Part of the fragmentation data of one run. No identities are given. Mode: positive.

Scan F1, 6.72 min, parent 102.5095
76.5150 ... 100
85.5205 ... 77
88.0229 ... 23
92.7078 ... 3
94.5244 ... 8
97.0298 ... 24

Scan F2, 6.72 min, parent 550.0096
90.9481 ... 24
100.9447 ... 13
108.9571 ... 31
113.9643 ... 18
114.9599 ... 14
115.9594 ... 64
133.9694 ... 100
149.9473 ... 14
151.9783 ... 18
183.9559 ... 13
202.9590 ... 16
230.9276 ... 13
245.9329 ... 24
247.9350 ... 39
266.9348 ... 15
319.9345 ... 37
321.9258 ... 20
370.8025 ... 16
453.9515 ... 23
526.9853 ... 25
527.9973 ... 18
537.0062 ... 13

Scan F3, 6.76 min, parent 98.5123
75.9987 ... 8
81.9437 ... 5
84.0029 ... 25
86.0047 ... 7
87.0045 ... 59
88.9510 ... 5
89.9471 ... 5
89.9646 ... 6
90.9479 ... 53
93.0080 ... 7
95.0114 ... 5
96.0099 ... 100
96.9965 ... 9
97.0087 ... 6

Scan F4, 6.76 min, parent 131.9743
78.9961 ... 8
80.9324 ... 9
88.0051 ... 9
89.9386 ... 7
90.8990 ... 8
90.9480 ... 100
97.0166 ... 15
98.9903 ... 7
107.9458 ... 12
108.9602 ... 35
118.9109 ... 9
121.9669 ... 30
125.9007 ... 8
125.9603 ... 21

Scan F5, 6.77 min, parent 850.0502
93.0138 ... 7
95.0083 ... 11
98.0633 ... 5
199.0953 ... 6
230.9298 ... 5
243.9387 ... 8
245.9327 ... 6
246.9201 ... 7
254.9722 ... 5
264.9345 ... 5
319.9327 ... 6
431.9446 ... 5
451.9598 ... 6
475.3256 ... 5
478.7341 ... 5
543.9614 ... 8
564.9688 ... 5
655.9714 ... 9
675.9772 ... 7
808.0016 ... 100
808.9915 ... 12
850.0496 ... 5

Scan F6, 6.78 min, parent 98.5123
74.9513 ... 4
74.9975 ... 5
87.0044 ... 95
90.9474 ... 44
93.0078 ... 10
94.0104 ... 16
94.0247 ... 7
95.0118 ... 28
96.0101 ... 100
96.9831 ... 7
97.0095 ... 5

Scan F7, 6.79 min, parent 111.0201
77.9998 ... 6
81.9338 ... 2
87.0042 ... 98
87.0865 ... 2
87.1226 ... 2
88.0047 ... 9
90.9477 ... 21
95.9655 ... 2
96.0093 ... 100
97.0099 ... 15
97.1054 ... 2
99.9473 ... 17
105.0149 ... 10
106.0153 ... 8
108.9578 ... 18

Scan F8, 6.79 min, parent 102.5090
75.9980 ... 50
79.0172 ... 77
88.0222 ... 62
97.0276 ... 100

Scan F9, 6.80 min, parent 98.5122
74.9540 ... 4
74.9747 ... 5
75.0001 ... 5
75.9968 ... 5
78.0023 ... 7
83.0859 ... 3
83.1001 ... 7
87.0041 ... 57
88.9553 ... 11
90.9474 ... 58
93.0073 ... 7
94.0048 ... 5
95.0101 ... 8
95.0771 ... 4
96.0095 ... 100
97.0080 ... 4

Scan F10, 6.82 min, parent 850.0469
95.0085 ... 6
237.9557 ... 6
238.9694 ... 6
245.9361 ... 15
246.9188 ... 5
248.9089 ... 6
254.9693 ... 8
297.9311 ... 6
299.9244 ... 7
319.9355 ... 14
339.9377 ... 8
359.9443 ... 8
451.9438 ... 7
479.9927 ... 5
501.0092 ... 5
563.9706 ... 11
655.9783 ... 5
675.9774 ... 12
696.0001 ... 5
807.9984 ... 100
808.9997 ... 11
850.0387 ... 11

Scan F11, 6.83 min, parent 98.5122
84.0039 ... 14
84.9448 ... 4
87.0050 ... 95
87.0495 ... 3
88.9493 ... 7
90.9466 ... 61
93.0079 ... 7
96.0079 ... 100

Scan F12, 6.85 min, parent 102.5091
78.0797 ... 27
79.0179 ... 100
84.9432 ... 37
85.0276 ... 47
88.0236 ... 92
89.0212 ... 47
96.0946 ... 24

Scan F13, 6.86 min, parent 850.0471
95.0107 ... 6
173.9899 ... 8
175.9857 ... 9
185.9493 ... 13
245.9335 ... 9
247.9284 ... 6
266.9241 ... 11
317.9347 ... 7
338.9264 ... 5
339.9369 ... 9
411.9387 ... 6
478.6516 ... 5
523.9489 ... 6
529.2825 ... 5
543.9618 ... 9
561.9660 ... 6
563.9637 ... 7
668.9571 ... 5
675.9768 ... 17
808.0010 ... 100
809.0031 ... 19
850.0544 ... 7

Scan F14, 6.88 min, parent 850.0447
154.9996 ... 5
155.9835 ... 10
161.0291 ... 6
175.9888 ... 19
210.9209 ... 6
234.9670 ... 9
245.9399 ... 12
246.9154 ... 8
266.9204 ... 5
299.9196 ... 9
348.9728 ... 5
359.9474 ... 14
431.9464 ... 17
523.9510 ... 6
543.9595 ... 6
564.9797 ... 7
635.9695 ... 9
675.9804 ... 19
694.0070 ... 6
808.0007 ... 100
809.0082 ... 26
850.0533 ... 8

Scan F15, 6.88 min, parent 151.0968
74.9764 ... 24
82.9283 ... 25
88.9519 ... 25
89.9398 ... 30
90.9031 ... 30
90.9469 ... 100
96.9946 ... 31
99.0023 ... 58
102.9450 ... 10
105.0043 ... 45
108.9215 ... 40
108.9576 ... 22
112.9409 ... 34
113.9594 ... 28
116.9639 ... 11
117.9557 ... 10
118.9444 ... 28
131.9726 ... 27
134.0618 ... 24
140.9501 ... 26
145.9613 ... 25
148.9713 ... 43

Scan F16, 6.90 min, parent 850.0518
153.0017 ... 8
155.9822 ... 6
175.9909 ... 9
182.9728 ... 7
212.9137 ... 5
234.9696 ... 7
244.9227 ... 5
245.9045 ... 5
245.9383 ... 14
248.9180 ... 6
261.9601 ... 5
339.9434 ... 8
389.9422 ... 5
543.9509 ... 9
563.9681 ... 7
655.9833 ... 5
656.9838 ... 7
675.9785 ... 12
695.9884 ... 6
808.0010 ... 100
808.9980 ... 16
850.0434 ... 9

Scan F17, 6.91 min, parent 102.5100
79.0180 ... 100
84.9567 ... 69
90.9476 ... 82
97.0295 ... 87

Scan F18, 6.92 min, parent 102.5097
76.5173 ... 66
76.5579 ... 4
81.6615 ... 4
85.5207 ... 100
90.0020 ... 11
97.0234 ... 13
100.9893 ... 14

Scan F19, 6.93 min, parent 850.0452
92.0329 ... 11
93.0150 ... 7
182.9704 ... 7
185.9478 ... 10
210.9123 ... 7
245.9378 ... 9
246.9242 ... 6
278.9716 ... 5
299.9282 ... 5
315.9388 ... 7
319.9329 ... 9
320.9135 ... 6
359.9500 ... 5
426.3541 ... 5
438.8238 ... 5
448.8108 ... 5
561.9676 ... 6
589.9699 ... 5
675.9791 ... 7
807.9968 ... 100
808.9990 ... 21
850.0430 ... 7

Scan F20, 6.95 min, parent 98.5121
74.9984 ... 13
84.0022 ... 14
86.0080 ... 28
87.0045 ... 72
88.9515 ... 7
89.9501 ... 11
90.9482 ... 100
96.0099 ... 42

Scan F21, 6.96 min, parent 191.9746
82.9475 ... 23
90.9476 ... 17
97.9572 ... 15
100.0774 ... 14
100.9695 ... 24
105.9622 ... 25
106.9663 ... 15
107.0469 ... 18
107.9582 ... 28
108.9604 ... 13
116.9654 ... 42
120.9620 ... 15
122.9758 ... 15
123.9640 ... 100
131.0544 ... 14
131.9644 ... 17
133.9642 ... 21
139.9846 ... 21
146.9749 ... 27
147.0891 ... 18
184.9403 ... 16
186.9583 ... 19

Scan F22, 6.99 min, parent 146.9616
78.9947 ... 10
84.0198 ... 15
90.9480 ... 12
97.0039 ... 14
99.0006 ... 10
100.9416 ... 7
100.9862 ... 7
105.0449 ... 6
105.9329 ... 9
107.9478 ... 10
110.9768 ... 6
113.9687 ... 9
114.9698 ... 31
121.9649 ... 27
122.9693 ... 29
123.9648 ... 100
128.9512 ... 32
131.0543 ... 5
133.9573 ... 8
136.9489 ... 11
143.0290 ... 12
146.9587 ... 14

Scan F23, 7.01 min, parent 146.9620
78.9966 ... 9
80.9920 ... 10
88.9522 ... 9
90.9526 ... 14
94.0637 ... 9
97.0060 ... 8
105.9334 ... 8
108.9569 ... 9
114.9742 ... 7
119.9704 ... 10
121.9687 ... 16
123.9641 ... 100
125.0197 ... 8
128.9477 ... 15
129.0036 ... 10
129.9832 ... 11
130.9611 ... 6
133.9622 ... 41
134.9693 ... 9
136.9536 ... 9
138.9743 ... 8
146.9603 ... 8

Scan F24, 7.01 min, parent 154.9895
84.9588 ... 10
88.9542 ... 14
90.9480 ... 100
100.9440 ... 6
102.9412 ... 4
103.9576 ... 13
107.9472 ... 7
108.9578 ... 51
109.9575 ... 8
113.9652 ... 41
113.9895 ... 16
115.9635 ... 10
121.9683 ... 14
131.9758 ... 20
136.9341 ... 15
140.9335 ... 7
148.9772 ... 10
149.9790 ... 7
150.9688 ... 4

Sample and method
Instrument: maXis
Run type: blank
Title: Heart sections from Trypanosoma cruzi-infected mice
